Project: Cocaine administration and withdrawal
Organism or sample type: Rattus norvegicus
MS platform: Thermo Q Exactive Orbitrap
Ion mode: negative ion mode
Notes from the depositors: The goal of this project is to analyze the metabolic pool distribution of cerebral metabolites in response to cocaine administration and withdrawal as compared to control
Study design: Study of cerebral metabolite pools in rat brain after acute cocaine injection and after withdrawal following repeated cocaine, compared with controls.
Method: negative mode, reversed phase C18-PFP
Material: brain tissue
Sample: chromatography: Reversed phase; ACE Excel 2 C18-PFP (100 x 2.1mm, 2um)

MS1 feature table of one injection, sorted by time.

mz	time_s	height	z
726.8	223	5.4e4	-
257.2	225	4.3e4	1
997.8	225	6.3e4	1
614.9	229	6.7e4	-
869.5	229	4.8e4	1
457.2	230	7.1e4	1
665.8	231	5.6e4	1
795.9	235	4.2e4	1
596.9	235	9.5e4	1
907.2	237	5.3e4	1
680.3	238	1.4e5	1
158.1	245	2.7e6	1
157.2	245	3.7e5	-
156.2	245	5.0e4	-
487.3	247	9.8e5	1
243.3	247	2.9e5	-
509.3	247	1.2e5	1
975.4	247	1.1e5	1
997.5	247	6.9e4	1
531.3	247	4.0e4	1
444.3	247	4.1e4	1
283.2	248	1.9e5	1
444.3	250	8.8e4	1
414.3	255	4.0e4	1
285.2	264	3.8e5	1
471.3	267	9.8e4	1
309.2	267	7.7e4	1
444.3	267	5.5e4	1
471.3	271	1.4e5	1
493.3	271	4.7e4	1
333.3	272	2.3e5	1
157.1	276	6.8e4	-
335.2	277	4.1e4	1
239.2	278	5.6e4	1
293.2	279	5.4e5	1
377.0	279	4.3e4	1
311.3	280	8.6e5	1
333.2	280	8.4e4	1
155.2	280	7.3e4	-
243.1	281	1.5e5	1
305.2	282	5.8e4	1
335.1	283	4.8e4	1
379.9	289	1.1e5	1
382.0	289	7.9e4	1
422.3	289	6.1e4	1
313.2	292	2.8e5	1
213.2	292	4.3e4	1
277.2	292	5.8e4	1
361.3	293	6.2e4	1
397.3	294	4.1e4	1
190.2	294	5.8e6	1
189.4	294	1.6e6	-
241.2	294	6.3e5	1
188.3	294	1.3e5	-
215.1	295	7.4e4	1
171.1	296	4.9e4	1
422.2	297	6.3e4	1
412.9	299	8.8e4	1
514.3	299	1.4e5	1
497.2	299	4.8e4	1
243.2	300	2.2e5	1
379.3	300	1.7e5	1
241.2	301	3.2e5	1
407.4	301	1.0e6	1
837.6	301	1.9e5	1
815.4	301	1.3e5	1
491.0	301	1.1e5	1
279.2	302	6.7e4	1
223.2	302	9.1e4	1
227.2	302	4.2e4	1
243.2	303	1.4e6	1
221.1	304	1.6e6	1
269.2	304	2.5e5	1
267.2	304	4.0e4	1
197.2	304	1.4e5	1
255.2	304	1.1e5	1
317.2	304	6.7e4	-
327.2	304	4.6e4	1
194.1	304	4.1e4	-
278.2	305	8.3e4	1
462.9	305	5.3e4	1
249.1	306	2.2e5	1
271.3	307	4.9e5	1
241.2	307	2.8e5	1
317.1	308	2.4e5	1
659.3	308	1.3e5	1
681.4	308	6.0e4	1
635.3	308	5.7e5	1
657.3	308	2.2e5	1
295.3	308	1.4e5	1
679.3	308	4.3e4	1
267.2	309	6.6e4	-
457.3	309	4.8e4	-
391.3	310	1.1e5	1
223.2	310	1.7e6	1
247.2	310	6.3e6	1
211.2	310	2.2e5	1
269.2	310	1.0e5	-
293.0	310	6.8e4	1
494.9	310	5.8e4	1
199.2	311	9.9e5	1
661.3	311	4.4e5	1
297.3	311	4.0e5	-
683.2	311	1.5e5	1
330.3	311	7.4e4	-
285.2	311	6.4e4	-
445.2	312	7.3e4	1
397.2	312	5.9e4	-
339.4	313	4.6e4	1
265.2	313	9.1e4	1
225.2	314	5.5e6	1
270.9	314	6.9e4	-
297.2	314	3.7e5	1
286.2	314	7.7e4	-
249.2	314	1.1e7	1
295.0	314	1.2e5	1
441.3	314	6.5e4	1
501.1	314	6.2e4	1
499.9	314	6.1e4	-
273.2	314	5.5e4	1
213.2	315	1.2e7	1
426.8	315	1.2e5	-
462.9	315	8.0e4	-
591.2	315	5.2e4	1
439.0	315	4.9e4	-
237.2	315	4.4e4	-
299.3	315	1.2e6	1
258.9	315	6.9e4	-
591.4	315	5.2e4	1
385.0	315	7.2e4	1
293.3	315	4.9e4	-
233.2	316	5.0e4	1
275.2	316	2.2e6	1
311.2	317	5.5e5	1
398.8	317	4.0e5	-
395.0	317	5.9e4	-
263.2	317	5.8e4	1
287.2	317	4.4e4	-
251.3	317	3.1e6	1
281.3	317	8.2e5	1
354.9	317	2.7e5	1
269.3	317	6.2e4	-
239.2	317	1.0e6	1
617.3	317	6.9e5	1
354.3	317	9.3e4	-
518.3	317	6.8e4	1
291.3	317	6.7e4	1
399.9	318	7.8e4	-
421.4	318	6.2e4	1
254.4	318	2.5e6	-
593.3	318	8.9e5	1
353.2	318	4.2e4	-
658.9	318	4.1e4	-
874.7	318	4.1e4	-
227.2	319	9.7e6	1
455.1	319	9.5e4	1
272.9	319	9.2e4	1
657.1	319	4.2e4	-
569.3	319	6.6e5	1
632.8	319	9.2e4	-
346.5	319	7.3e4	-
893.1	319	6.8e4	1
939.0	319	5.2e4	-
289.3	319	3.9e4	-
301.2	319	2.5e7	1
277.3	319	1.8e7	1
578.8	319	7.3e5	1
603.9	319	3.7e5	-
578.1	319	2.1e5	-
555.9	319	1.7e5	-
322.8	319	1.6e5	-
633.6	319	7.4e4	-
295.3	319	6.4e4	-
625.4	319	4.6e4	-
265.4	320	2.3e5	1
409.2	320	4.5e4	1
325.3	320	8.7e5	1
505.8	320	8.4e5	-
530.3	320	3.1e5	-
531.8	320	2.8e5	-
554.5	320	2.7e5	-
555.4	320	1.6e5	-
585.3	320	6.5e4	-
792.3	320	6.5e4	-
350.9	320	5.4e4	-
609.0	320	5.4e4	-
658.1	320	4.8e4	-
675.5	320	4.5e4	-
337.1	320	4.4e4	-
253.2	321	8.7e7	1
506.9	321	1.2e7	1
298.9	321	8.2e5	1
324.3	321	2.1e5	-
298.3	321	1.5e5	-
717.4	321	1.3e5	-
365.6	321	1.1e5	-
293.2	321	9.6e4	-
857.6	321	8.0e4	-
312.7	321	7.8e4	-
529.5	321	7.6e4	-
